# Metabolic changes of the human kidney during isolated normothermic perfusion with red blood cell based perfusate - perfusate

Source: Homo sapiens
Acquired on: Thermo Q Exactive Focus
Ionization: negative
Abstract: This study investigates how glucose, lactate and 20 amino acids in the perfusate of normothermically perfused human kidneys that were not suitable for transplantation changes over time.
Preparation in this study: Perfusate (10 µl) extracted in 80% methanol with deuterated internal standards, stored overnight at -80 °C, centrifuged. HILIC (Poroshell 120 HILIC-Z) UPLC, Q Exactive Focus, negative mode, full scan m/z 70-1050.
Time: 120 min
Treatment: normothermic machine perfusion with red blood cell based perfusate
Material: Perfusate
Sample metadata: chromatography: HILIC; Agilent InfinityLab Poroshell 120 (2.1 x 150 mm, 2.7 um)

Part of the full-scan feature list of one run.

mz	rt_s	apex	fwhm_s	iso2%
161.913	19	9.9e6	2	-
107.923	19	5.6e6	2	-
121.029	19	1.4e6	1	-
108.423	19	1.3e6	2	-
185.060	19	1.2e6	1	-
213.055	19	1.1e6	1	-
162.913	19	1.0e6	2	-
305.081	19	9.1e5	1	7
229.050	19	4.5e5	1	-
159.919	19	4.3e5	2	-
106.926	19	4.1e5	2	-
165.935	19	4.1e5	1	-
151.040	19	3.9e5	2	-
116.928	19	1.9e8	2	-
216.853	19	4.6e7	2	-
248.973	19	3.6e7	2	-
316.778	19	2.3e7	2	9
117.928	19	2.2e7	2	1
134.894	19	1.3e7	10	-
217.853	19	1.0e7	2	2
416.704	19	9.0e6	2	15
114.934	19	8.8e6	2	-
234.820	19	7.0e6	3	-
212.075	19	6.9e6	75	1
118.926	19	5.8e6	2	-
214.859	19	4.7e6	2	-
115.921	19	4.2e6	2	-
136.892	19	3.5e6	10	-
314.784	19	3.3e6	2	-
399.701	19	3.1e6	2	-
218.852	19	2.7e6	2	1
236.817	19	2.3e6	3	-
516.629	19	2.2e6	2	25
158.939	19	2.1e6	6	-
414.709	19	1.7e6	2	-
235.820	19	1.6e6	2	-
400.701	19	1.4e6	2	7
135.895	19	1.4e6	10	-
162.893	19	1.3e6	3	-
215.846	19	1.2e6	2	-
499.626	19	1.2e6	2	-
156.895	19	8.5e5	2	-
160.892	19	8.3e5	3	-
199.850	19	8.3e5	2	-
159.894	19	7.8e5	3	-
232.825	19	7.5e5	3	-
132.900	19	7.2e5	10	-
185.924	19	7.1e5	1	-
500.626	19	6.8e5	1	11
260.860	19	6.7e5	1	-
397.706	19	6.4e5	2	-
204.904	19	5.7e5	2	-
139.932	19	5.6e5	1	-
514.634	19	5.4e5	2	-
215.859	19	5.2e5	2	-
699.475	19	5.0e5	1	-
158.893	19	4.9e5	2	-
164.895	19	4.9e5	2	-
237.817	19	4.7e5	3	-
404.014	19	4.7e5	7	10
256.846	19	4.4e5	5	-
616.553	19	4.1e5	1	-
599.551	19	3.8e5	2	34
299.775	19	3.8e5	2	-
201.905	19	3.7e5	9	-
700.475	19	3.7e5	1	29
137.892	19	3.5e5	8	-
319.776	19	3.3e5	2	-
497.632	19	3.1e5	2	-
108.922	19	2.9e5	1	-
73.029	20	1.2e6	97	-
149.108	20	5.7e5	28	-
200.119	20	6.4e5	72	-
159.939	20	5.1e5	10	-
394.756	21	3.4e5	6	16
160.935	22	1.3e6	11	-
294.831	23	2.2e6	10	8
182.093	23	9.5e5	70	-
183.934	23	3.2e5	14	-
214.071	24	3.0e5	73	-
82.030	31	2.2e6	74	-
94.980	31	1.6e6	75	-
194.906	38	2.7e6	65	-
195.905	38	4.2e5	64	-
166.054	47	4.3e5	17	-
133.077	55	4.1e5	72	-
239.067	63	1.2e6	4	2
230.997	66	1.1e6	3	4
293.179	66	4.9e5	4	4
265.148	67	2.2e6	4	3
339.199	69	1.0e6	4	4
325.184	69	2.4e6	4	4
187.007	69	4.9e5	4	4
311.168	69	2.0e6	4	4
297.152	70	5.9e5	4	5
218.057	71	1.3e6	3	-
259.072	71	3.5e5	4	-
243.077	71	3.4e5	4	-
117.004	71	4.7e5	72	-
289.075	72	3.5e5	4	4
251.997	72	3.4e5	3	6
121.031	74	3.0e5	70	-
126.905	76	3.5e5	4	-
115.007	78	1.4e6	72	-
314.078	78	6.6e5	5	-
112.985	78	5.1e5	17	-
241.101	79	1.2e7	4	4
396.348	79	3.0e5	13	-
207.102	79	5.3e6	3	1
163.113	79	5.6e5	3	-
239.060	80	7.9e6	5	-
240.059	80	1.0e6	4	-
205.087	80	1.3e6	3	-
255.117	80	8.5e5	3	5
192.066	80	4.1e5	5	-
206.942	82	3.4e5	72	-
225.124	82	1.3e6	4	-
224.062	83	8.6e5	5	-
158.061	84	1.4e6	9	-
250.054	84	8.7e6	3	4
225.062	85	1.9e6	7	6
327.232	85	6.8e5	6	-
230.012	85	3.4e5	7	-
171.139	86	3.5e6	8	-
144.045	86	1.3e6	19	-
121.029	86	1.3e6	20	-
303.232	86	3.5e6	6	2
305.248	86	5.8e5	6	-
230.996	86	4.4e5	14	-
307.263	86	3.3e5	6	-
268.028	87	6.8e5	5	-
241.039	87	5.5e5	6	-
264.033	87	6.6e5	4	6
257.096	88	9.1e5	5	-
123.056	88	3.3e5	72	-
343.265	88	2.9e5	4	-
281.248	88	5.8e7	5	-
109.040	88	5.9e5	72	-
187.007	88	3.1e5	11	-
279.233	88	1.5e7	4	-
223.028	88	2.6e6	7	10
299.026	88	1.5e6	4	-
163.087	88	7.3e5	72	-
377.236	88	5.8e5	4	-
313.078	89	3.4e6	7	-
207.102	89	2.5e6	5	-
149.072	89	9.3e5	15	-
166.040	89	5.0e5	8	-
311.295	89	3.2e5	5	-
255.232	89	8.2e7	3	1
283.263	89	4.2e7	4	2
165.040	89	5.3e6	8	6
253.217	89	5.0e6	3	-
201.067	89	3.1e6	3	-
277.217	89	1.2e6	3	-
269.248	89	1.1e6	3	-
297.046	89	9.9e5	5	-
351.220	89	8.0e5	2	-
309.279	89	6.9e5	6	-
205.087	89	6.6e5	5	-
138.013	89	5.2e5	78	-
315.074	89	4.6e5	7	-
379.251	89	4.5e5	4	-
267.232	89	4.3e5	4	-
371.065	89	4.1e5	5	-
149.009	89	4.0e5	8	-
260.023	89	3.5e5	3	-
224.027	89	3.1e5	7	-
315.253	89	1.1e6	3	36
241.217	89	1.1e6	2	-
282.043	89	9.8e5	2	-
373.044	89	6.6e5	5	18
243.899	89	5.2e5	2	-
200.083	89	4.9e5	3	-
349.073	89	4.0e5	3	-
343.284	89	3.9e5	4	-
447.063	89	3.8e5	4	22
341.269	89	3.7e5	5	-
301.238	89	3.0e5	3	-
350.358	89	6.8e5	2	-
327.253	89	3.8e5	5	-
254.371	90	1.1e8	2	1
253.365	90	2.5e7	2	-
227.201	90	3.8e6	2	-
314.391	90	3.8e6	2	13
252.358	90	3.2e6	2	-
277.144	90	3.0e6	2	-
313.385	90	7.9e5	2	-
215.082	90	6.3e5	2	-
223.097	90	5.9e5	2	-
510.611	90	5.3e5	2	-
509.749	90	4.7e5	2	-
151.051	90	4.0e5	8	-
293.175	90	2.7e6	2	-
199.170	90	1.8e6	2	-
225.007	90	1.0e6	5	-
297.243	90	6.9e5	2	-
300.376	90	5.9e5	2	-
336.373	90	3.6e5	2	-
171.102	90	3.2e5	3	-
595.493	90	3.1e5	2	-
185.154	90	3.1e5	2	-
356.170	90	3.1e5	2	-
157.123	90	3.9e6	3	-
353.160	90	1.0e6	6	-
286.078	92	1.8e6	15	-
166.054	93	9.9e5	17	-
172.040	93	5.7e6	20	-
108.996	94	3.0e5	16	-
346.099	95	4.3e6	17	6
84.009	95	4.7e5	16	-
141.017	95	7.4e6	21	-
171.023	97	5.6e5	22	-
142.020	97	3.2e5	21	-
235.036	98	3.8e5	15	-
178.815	98	3.5e5	14	-
173.072	98	3.7e5	26	-
159.102	99	4.2e5	9	-
146.966	103	2.5e6	26	-
243.899	104	1.6e6	7	-
245.894	104	5.8e5	7	-
216.880	105	6.2e5	6	-
218.876	105	3.4e5	5	-
132.868	106	6.4e5	24	-
134.865	106	4.5e5	13	-
189.861	107	7.4e5	6	-
191.858	107	6.2e5	6	-
135.894	111	1.6e6	10	-
136.891	112	4.5e6	10	-
137.891	112	3.8e5	10	-
134.894	113	1.6e7	10	-
132.900	113	9.0e5	10	-
117.004	116	4.6e5	95	-
182.093	116	7.4e5	64	-
216.853	116	3.1e5	10	-
115.920	117	3.3e6	7	3
130.944	117	2.4e6	6	2
250.054	117	8.5e5	4	4
132.923	117	4.6e5	6	-
268.028	117	3.4e5	7	-
172.957	117	3.2e5	6	-
165.019	118	1.3e6	33	-
155.001	118	4.7e6	7	3
116.928	119	1.4e7	6	-
117.928	119	1.7e6	6	-
140.986	119	8.2e5	7	-
114.934	119	6.5e5	6	-
311.168	119	4.2e5	6	-
118.927	119	4.1e5	6	-
264.033	119	3.0e5	6	-
94.980	119	9.0e5	7	-
325.183	119	4.0e5	6	-
303.232	119	3.5e5	3	-
377.236	120	4.1e5	3	-
281.248	120	1.1e7	3	-
279.232	120	2.5e6	2	-
379.251	120	7.5e5	2	-
319.240	120	7.0e5	3	28
119.947	120	5.1e5	17	-
317.224	120	4.8e5	3	31
121.031	120	4.3e5	7	-
283.264	120	1.9e7	3	2
87.009	120	2.8e6	6	6
115.040	120	1.6e6	8	-
90.019	120	1.3e6	7	-
130.957	120	1.0e6	7	-
80.917	120	9.6e5	7	-
78.919	120	8.5e5	7	-
269.248	120	6.7e5	3	-
132.954	120	3.3e5	7	-
253.217	121	1.7e6	2	-
351.220	121	1.3e6	2	-
255.232	121	3.6e7	2	1
241.217	121	1.2e6	3	-
291.209	121	7.6e5	2	32
350.358	121	6.7e5	2	-
201.062	121	4.3e5	7	-
315.253	121	4.1e5	2	101
229.057	121	3.7e5	6	-
273.091	121	3.4e5	2	-
254.371	121	2.0e7	2	1
253.365	121	4.6e6	2	-
322.054	121	3.6e6	7	35
227.201	121	2.4e6	3	-
92.928	121	1.4e6	126	-
236.038	121	1.1e6	3	5
151.051	121	9.1e5	3	-
314.392	121	6.1e5	2	39
252.358	121	5.9e5	2	-
380.013	121	3.1e5	9	-
277.144	122	4.3e5	2	-
199.170	122	6.7e5	2	-
171.023	122	4.8e5	3	-
171.139	123	1.0e6	3	-
157.123	123	5.2e6	3	-
129.056	123	1.2e7	5	-
143.107	123	3.8e6	6	-
187.051	123	8.4e5	3	-
293.175	123	5.4e5	3	-
144.045	126	1.5e6	4	-
194.906	128	2.3e6	45	-
129.092	128	7.0e5	9	-
101.061	128	3.2e5	11	-
195.905	129	3.6e5	29	-
115.076	138	8.2e5	22	-
134.865	144	4.7e5	67	-
353.160	158	1.4e6	17	-
389.136	160	3.6e5	14	-
239.055	169	3.8e5	19	-
90.019	172	1.2e6	40	-
279.038	178	3.6e5	24	-
149.072	182	7.2e5	78	-
187.002	189	4.4e5	24	-
135.031	192	2.1e7	29	-
151.026	192	1.4e7	28	-
173.005	192	1.9e6	28	-
171.008	192	5.6e6	29	-
172.011	194	2.9e5	28	-
136.034	195	1.0e6	28	-
106.923	196	3.0e5	39	-
144.970	200	1.0e6	42	-
158.939	201	9.7e5	77	-
198.954	201	4.3e5	44	-
92.025	201	3.0e5	27	-
70.946	203	1.7e6	50	-
94.925	203	9.7e5	124	-
89.969	203	7.8e5	41	-
123.949	203	5.5e5	40	-
142.973	204	3.0e6	41	-
108.920	204	3.2e5	40	-
193.979	206	1.4e6	36	-
72.943	206	1.4e6	51	-
87.972	206	1.1e6	44	-
125.946	206	5.5e5	40	-
140.976	206	2.9e6	41	-
195.976	206	1.8e6	37	-
197.973	206	8.9e5	35	-
330.918	206	4.0e5	44	-
208.934	212	4.9e5	59	-
252.941	212	4.4e5	52	-
165.837	212	3.1e5	99	-
164.839	215	8.8e5	97	-
162.842	216	8.3e5	98	-
166.835	217	3.9e5	95	-
271.075	217	6.1e5	20	-
220.971	219	6.0e5	79	-
369.155	219	4.6e5	70	-
148.028	220	5.1e6	29	34
96.970	220	1.2e6	144	-
98.967	220	4.8e5	138	-
174.964	221	6.8e5	21	35
159.939	221	5.5e5	112	-
238.912	222	4.0e5	49	-
160.935	223	2.0e6	30	-
165.019	223	1.0e6	46	-
131.035	224	5.1e5	14	-
135.971	230	4.0e5	94	-
146.046	233	3.9e5	60	-
137.891	239	4.3e5	48	-
134.894	239	1.7e7	140	-
136.891	239	4.7e6	59	-
135.894	239	1.7e6	139	-
112.051	240	1.0e7	29	-
175.047	240	3.9e5	27	-
132.900	242	9.6e5	54	-
119.947	246	4.6e5	65	-
146.966	258	2.1e6	81	-
147.092	312	1.2e6	420	-
146.983	323	3.4e5	73	-
91.029	328	4.1e5	46	-
180.059	330	3.2e5	34	-
185.076	330	6.2e5	35	-
94.038	331	3.1e5	41	-
186.045	332	3.4e6	37	-
188.045	332	3.0e6	38	-
188.051	332	5.2e5	36	-
191.062	333	3.1e5	34	-
204.048	333	9.8e5	38	-
171.027	333	6.3e5	63	-
192.065	333	1.2e6	36	-
201.038	333	7.1e5	39	19
89.024	334	7.2e7	46	9
92.034	334	4.9e7	46	-
190.052	334	1.8e7	37	8
187.042	334	1.4e7	37	-
193.062	334	5.4e6	38	-
189.055	334	4.0e6	37	-
189.048	334	2.5e6	37	-
186.103	334	2.2e6	367	1
182.066	334	1.9e6	35	-
179.056	334	1.4e6	35	-
174.037	334	3.9e5	65	-
158.072	334	1.1e6	411	-
214.135	334	3.7e5	399	-
245.093	345	3.2e5	28	-
103.040	406	1.0e6	43	-
243.899	416	4.5e5	98	-
160.935	435	3.7e5	137	-
73.029	437	7.7e5	415	-
223.050	466	5.7e5	38	-
